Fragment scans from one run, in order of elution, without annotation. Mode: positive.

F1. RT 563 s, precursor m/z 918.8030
883.7747 100
601.5191 92
918.8055 85
603.5338 42
901.7858 15
619.5179 12
865.7612 6
605.5407 5
618.5192 5
604.5366 5
617.5113 3
599.5048 3
573.4856 3
339.2892 2
860.7019 2
629.5511 2
621.5378 2
575.5054 2
773.6447 1
645.5097 1
602.5206 1
545.4905 1

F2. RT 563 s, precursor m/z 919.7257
884.7753 100
602.5212 66
601.5172 33
604.5368 30
603.5287 17
902.7863 15
866.7692 7
620.5249 7
619.5202 4
637.4777 2
339.2870 2
618.5095 2
574.4888 2
901.7963 2
600.4961 2
883.7659 2
606.5417 1
639.4958 1
576.5104 1
599.5046 1
881.9420 1
605.5308 1
630.5490 1

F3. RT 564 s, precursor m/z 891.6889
592.5010 100
576.5054 81
618.5160 76
591.4971 56
874.7453 55
575.5024 45
620.5311 45
604.5345 44
602.5203 35
617.5126 35
578.5225 27
594.5167 23
603.5302 20
619.5247 19
856.7466 18
596.4748 18
601.5168 17
577.5153 16
590.4665 15
593.5135 13
595.4697 10
504.3432 9
598.4861 6
872.7037 5
707.4955 5
873.7343 4
574.4844 4
573.4944 4
597.4849 3
594.4584 3
616.4943 3
888.9426 3
600.5028 3
886.7283 3
887.7287 3

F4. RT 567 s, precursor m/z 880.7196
607.4933 100
551.5024 56
577.5197 37
589.5177 33
863.6801 33
563.5026 27
821.6031 21
845.7531 15
863.7612 14
591.5370 12
697.6088 11
581.4807 10
575.5019 8
872.7109 8
565.5176 5
675.6277 4
866.6563 4
549.4927 3
603.5299 3
739.6509 3
579.5383 2
184.0726 2
820.6077 2
606.5066 2
295.2244 2
845.8029 2
581.4283 2
579.4844 1
605.5488 1
831.6964 1
877.9355 1
691.6522 1
561.4791 1
601.5230 1
313.2768 1

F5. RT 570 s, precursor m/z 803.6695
506.4280 100
548.4737 98
786.6733 80
505.4253 64
532.4460 63
688.6285 56
413.2666 55
600.5021 41
574.4909 38
547.4752 35
531.4427 33
602.5244 30
558.4617 29
508.4464 29
546.4599 26
560.4728 26
662.6136 24
588.5144 22
504.4133 22
518.4263 19
520.4504 19
572.4748 18
507.4399 16
562.4902 14
557.4517 13
586.4965 13
534.4609 13
519.4459 13
503.4083 13
517.4274 12
573.4860 12
601.5212 12
768.6517 11
571.4733 11
184.0742 10
559.4723 10

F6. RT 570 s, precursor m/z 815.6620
184.0735 100
548.4750 87
544.4438 67
798.6670 58
574.4902 56
547.4730 43
518.4285 32
576.5041 31
543.4408 30
550.4909 28
522.4586 27
600.5028 27
573.4898 24
570.4587 17
542.4272 17
517.4233 17
572.4734 15
575.5052 14
521.4562 14
602.5226 14
549.4896 12
520.4444 9
516.4108 9
780.6506 8
599.5015 8
569.4571 7
541.4218 7
813.0895 7
311.2570 7
546.4587 6
515.4083 6
519.4424 6
601.5200 5
312.2613 5
571.4716 4
185.0777 4

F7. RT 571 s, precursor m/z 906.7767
906.7865 100
871.7746 38
577.5178 34
633.5078 22
589.5140 20
615.5322 18
607.4941 18
603.5325 11
889.7720 6
575.5032 5
591.5350 4
889.6905 4
601.5205 4
617.5486 3
605.5499 2
853.7673 2
587.4977 2
605.4753 2
857.7249 2
846.6299 1
635.5237 1
573.4885 1
606.5077 1
313.2749 1
295.2268 1
619.5200 1
561.4772 1
903.8911 1
339.2872 1
609.5134 1

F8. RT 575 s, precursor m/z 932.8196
932.8063 100
874.7134 48
845.6808 40
897.7845 20
633.5065 12
603.5314 11
184.0737 6
615.5352 6
844.6768 5
873.7068 5
915.7035 2
631.4944 2
617.5480 2
872.6353 2
601.5203 2
635.5344 2
632.5295 1
613.5163 1
59.0639 1
634.5511 1
915.7722 1
599.4997 1
185.0762 1
883.7546 1
602.5241 1
617.5123 1
659.5289 1
575.5010 1
879.7681 1
601.4934 1
573.4841 1
897.7043 1
879.7992 1
587.4820 1
831.6576 1
605.5730 1

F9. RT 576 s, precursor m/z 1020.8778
1002.8640 100
1020.8734 55
576.5693 14
264.2686 7
558.5592 5
594.5790 3
602.5833 2
604.6013 2
427.3065 2
586.5904 1

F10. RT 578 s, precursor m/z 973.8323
886.7238 100
872.7091 84
184.0735 14

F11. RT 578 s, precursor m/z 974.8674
887.7281 100
873.7118 90
184.0729 13
872.7131 13
886.7221 12
100.1130 1
185.0773 1
102.1283 1

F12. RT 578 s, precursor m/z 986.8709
986.8698 100
899.7250 27
88.1127 6
898.7346 3
887.7186 2
886.7403 2
184.0733 2
969.6368 1
896.7392 1
887.7450 1
969.6122 1
844.6754 1
886.7159 1
885.7000 1
871.7051 1
926.6736 1
873.7026 1
926.6259 1
873.7395 1
895.7291 1
983.7228 1
577.5380 1
100.1122 1
886.6871 1

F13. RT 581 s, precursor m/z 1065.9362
1047.8973 100
621.6011 16
620.5974 9
603.5904 9
639.6091 8
602.5847 5
638.6071 5
427.3055 4
264.2694 3
428.3085 2
265.2636 2
629.6031 2
641.6239 1
647.6175 1
605.6028 1
649.6307 1

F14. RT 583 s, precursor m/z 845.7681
574.4891 100
573.4836 62
548.4736 60
828.7104 50
547.4688 41
184.0738 31
549.4775 21
546.4590 17
572.4738 16
550.4825 16
600.4997 15
599.4953 11
602.5142 10
576.5027 9
575.4959 8
810.6986 8
601.5112 7
545.4536 7
185.0773 4
843.0289 4
571.4706 4
598.4891 4
263.2356 2
262.2255 2
261.2227 2
604.5297 2
311.2612 2
827.6957 1
312.2633 1
237.2217 1
660.6017 1
603.5269 1

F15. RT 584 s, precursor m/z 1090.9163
1072.9083 100
1090.9117 65
628.6030 14
646.6120 13
264.2688 3
630.6161 3
664.6241 2
648.6267 2
616.5991 2
427.3055 1

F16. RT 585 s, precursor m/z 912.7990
912.7892 100
601.5167 17
88.1142 14
895.7339 12
184.0731 2
603.5343 1
575.5062 1
599.5040 1
613.4765 1
615.4915 1
100.1133 1
600.5104 1

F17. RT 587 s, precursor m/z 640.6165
622.6082 100
640.6234 98
367.3562 15
521.5374 12
353.3404 10
604.5971 9
284.2933 8
266.2812 7
381.3640 5
592.5829 4
521.5118 2
535.5416 2
356.3595 2
97.1033 2
254.2853 1
395.3769 1

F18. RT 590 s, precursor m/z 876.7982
876.7913 100
102.1291 43
184.0741 8
691.6476 6
789.6197 5
577.5200 3
185.0764 3
596.4742 3
573.4880 2
88.1135 2
186.0770 2
599.5048 2
595.4689 2
622.4919 2
575.5028 1
873.9197 1

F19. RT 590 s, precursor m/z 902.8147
102.1292 100
184.0740 80
185.0770 21
899.8655 7
186.0782 7

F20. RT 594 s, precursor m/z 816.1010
184.0732 100
124.9981 5
339.2868 3
185.0802 3
86.0972 3
166.0697 3
728.5594 2
631.5760 2

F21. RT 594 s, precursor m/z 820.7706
549.4838 100
547.4691 72
575.4982 54
521.4545 32
523.4655 27
548.4740 25
574.4896 18
522.4584 18
577.5103 16
546.4583 15
803.7016 14
576.5054 10
524.4745 7
525.4781 6
603.5292 6
520.4424 5
551.4941 5
550.4885 5
573.4870 5
545.4558 4
785.6912 3
818.1147 2
602.5188 2
519.4410 2
237.2207 2
605.5397 2
579.5212 2
263.2350 1
313.2723 1
578.5211 1
239.2363 1
604.5355 1

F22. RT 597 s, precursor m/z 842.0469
184.0753 100
768.7306 40
601.5400 35
124.9996 24
573.4909 23
600.5391 18
587.5096 17
823.7205 14
575.5004 11
88.1219 9
88.1111 8

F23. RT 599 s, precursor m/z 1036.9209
1036.9128 100
1018.9005 66
618.6125 10
264.2723 6
636.6300 4
600.6173 2
604.6025 2
876.7297 2
266.2708 2
689.6017 2
689.6331 2
632.6348 2
614.6208 1
605.4817 1
182.0835 1
902.7173 1
832.7297 1
265.2779 1
717.6459 1
1033.5944 1
605.5223 1
618.6553 1
600.5901 1
383.2826 1

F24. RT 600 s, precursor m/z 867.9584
88.1137 100
89.1160 41
684.5859 16
832.7792 12
523.4756 12
116.1425 10
580.5455 10
578.5350 10
567.4973 10
550.4625 10
865.0699 9
850.7426 9
853.7555 6
593.4278 5
575.5142 5
117.1452 4

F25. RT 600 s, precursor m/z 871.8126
854.7270 100
574.4877 92
576.5038 75
600.5038 72
598.4887 70
573.4849 68
575.5004 53
599.5013 44
597.4860 43
572.4740 37
571.4714 21
836.7189 19
602.5202 15
261.2210 10
601.5189 7
868.9713 7
263.2366 5
262.2247 5
337.2735 4
578.5196 4
313.2733 3
317.2475 3
853.7217 3
604.5366 3
243.2108 3
338.2775 3
264.2402 3
311.2586 2
318.2496 2
339.2892 2
524.4538 2
135.1168 2
577.5162 2
245.2264 2
121.1018 2
550.4885 2

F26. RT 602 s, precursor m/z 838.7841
838.7772 100
88.1129 18
535.4818 4
521.4541 4
551.5011 3
579.5334 3
549.4958 3
522.4590 3
523.4738 2
524.4912 2
607.5697 2
547.4760 2
496.4713 2
565.5115 2
836.1506 2
577.4930 2
184.0732 2
549.4835 2
836.0526 1
655.5737 1
575.5206 1
561.5078 1
550.4937 1
835.9832 1
582.4685 1
561.4788 1
658.6643 1
562.4924 1
59.0645 1
551.5251 1
550.4589 1
573.4959 1
537.4637 1
535.4509 1
524.4581 1

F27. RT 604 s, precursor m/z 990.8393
990.8403 100
903.7518 31
973.6745 22
88.1126 18
902.7487 12
903.7214 11
875.7332 10
547.4738 7
889.7431 6
901.7424 6
930.6793 6
930.7249 6
973.6033 4
550.4939 4
973.7143 4
184.0714 3
549.4867 2
522.4586 2
902.7069 2
972.6830 2
888.7230 2
889.7794 2
875.6854 2
631.5458 1
874.7021 1
576.4979 1
575.5020 1

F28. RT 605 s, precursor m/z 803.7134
803.7055 100
549.4836 35
547.4703 20
523.4728 18
575.5030 14
521.4571 7
785.6969 6
662.6166 4
688.6459 4
473.4336 3
313.2655 3
577.5040 3
603.5192 2
184.0732 2
263.2386 2
501.4622 1
237.2232 1
521.4789 1
688.6164 1
641.6320 1
551.5095 1
339.2738 1
211.2100 1
123.1219 1
185.0791 1

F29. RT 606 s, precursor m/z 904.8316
904.8230 100
102.1295 34
88.1148 2
817.6535 1
74.0980 1
184.0775 1
901.9435 1
605.5438 1
622.4888 1
60.0830 1
624.5050 1
603.5253 1
601.5109 1
602.5146 1
604.5530 1

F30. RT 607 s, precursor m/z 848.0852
576.5032 100
574.4885 92
550.4879 80
575.5002 64
549.4850 54
573.4858 52
548.4736 47
602.5211 32
547.4713 27
830.7286 25
601.5175 13
812.7191 5
263.2375 5
578.5204 4
845.0493 3
237.2214 3
604.5359 2
264.2408 2
313.2735 2
577.5165 2
311.2586 2
239.2366 2
245.2270 2
314.2762 1
135.1170 1
238.2247 1
552.5068 1
121.1018 1
265.2528 1
95.0872 1
123.1170 1

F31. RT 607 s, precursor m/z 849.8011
576.5005 100
577.5082 81
575.4953 76
578.5128 75
550.4874 61
551.4929 59
552.4972 45
549.4805 39
574.4901 35
832.7359 25
604.5283 18
603.5237 17
548.4727 16
602.5217 8
573.4855 8
814.7281 4
547.4712 4
847.0374 4
264.2396 3
263.2361 2
579.5223 2
265.2483 2
601.5216 2
580.5244 2
313.2701 1
239.2352 1
831.7422 1
238.2243 1
606.5432 1
314.2780 1
237.2219 1

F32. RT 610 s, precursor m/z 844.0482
184.0725 100
841.9954 11
573.4863 8
659.5923 6
547.4765 5
125.0015 5
185.0748 5
589.5328 5
561.4996 3
545.4507 3
575.4918 3
587.4980 3
563.5201 3
690.6608 2
116.1424 1
339.2867 1

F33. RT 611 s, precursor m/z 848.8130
575.5000 100
577.5148 74
549.4856 74
551.4989 28
574.4893 15
603.5316 14
576.5059 13
831.7357 10
550.4897 10
573.4855 4
548.4734 4
553.5095 3
552.5062 3
547.4697 3
846.0533 2
602.5211 2
813.7233 2
265.2517 2
239.2368 2
313.2732 1
579.5237 1
263.2366 1
237.2208 1
578.5226 1

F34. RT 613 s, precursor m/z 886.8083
589.5181 100
587.5031 83
601.5183 80
869.7571 33
599.5030 22
615.5338 16
573.4853 13
184.0735 8
851.7426 5
603.5339 4
263.2368 3
591.5328 3
575.5010 3
883.9481 3
339.2904 2
613.5224 2
337.2746 2
251.2374 1
265.2522 1
245.2285 1

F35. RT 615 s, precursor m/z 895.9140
88.1136 100
89.1167 29
836.6205 23
712.6230 18
116.1441 12
184.0722 11
577.5197 7
892.8483 6
892.9902 6
621.4556 5

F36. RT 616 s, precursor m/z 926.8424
909.7802 100
629.5422 72
627.5277 63
628.5350 41
626.5207 36
601.5137 33
603.5256 33
602.5237 29
599.4965 21
631.5554 14
600.5041 14
630.5526 10
625.5187 10
891.7690 10
598.4904 8
604.5385 8
605.5407 8
653.5381 3
923.8499 3
579.5335 3
908.7732 3
597.4849 3
576.5064 3
184.0737 2
289.2531 2

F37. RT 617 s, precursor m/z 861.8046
564.5054 100
576.5053 98
588.5058 89
562.4915 76
602.5203 57
563.5024 55
575.5037 48
587.4996 42
590.5222 41
561.4883 40
844.7421 31
578.5216 25
604.5348 24
574.4910 24
601.5194 20
589.5180 17
573.4849 12
760.5888 11
577.5197 11
603.5345 10
826.7361 8
566.5240 5
263.2357 4
565.5170 4
339.2857 4
616.5323 4
548.4714 4

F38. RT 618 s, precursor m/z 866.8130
866.8092 100
88.1136 17
806.7059 7
549.4874 6
550.4845 5
807.5806 4
575.5023 3
681.5796 3
551.5020 3
661.6201 3
552.4927 3
578.5212 2
577.5168 2
683.5842 2
591.5414 1
579.5237 1
59.0622 1
184.0807 1
683.6051 1
568.5213 1
592.4893 1
580.5225 1
565.5184 1
521.4896 1
60.0668 1

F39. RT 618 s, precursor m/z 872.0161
184.0735 100
574.4947 45
575.5128 20
854.7322 19
573.4810 18
600.5007 16
185.0739 11
600.5220 10
601.5264 10
124.9990 8
597.4899 8
599.4977 7
264.2698 6
261.2248 6
572.4622 6
608.4730 5
599.5233 5
853.7347 5

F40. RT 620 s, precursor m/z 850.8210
577.5095 100
576.5062 85
551.4973 42
553.5095 37
552.5063 36
579.5243 31
575.5034 29
550.4906 28
578.5212 26
549.4865 11
833.7476 5
605.5396 5
604.5378 4
848.0597 3
263.2372 2
239.2367 2
264.2404 1
314.2792 1
548.4756 1
240.2405 1
265.2490 1
313.2730 1

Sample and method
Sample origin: Mus musculus
Run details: material: sciatic nerve; enos background: +/+; health: control; genotype: db/m
Study: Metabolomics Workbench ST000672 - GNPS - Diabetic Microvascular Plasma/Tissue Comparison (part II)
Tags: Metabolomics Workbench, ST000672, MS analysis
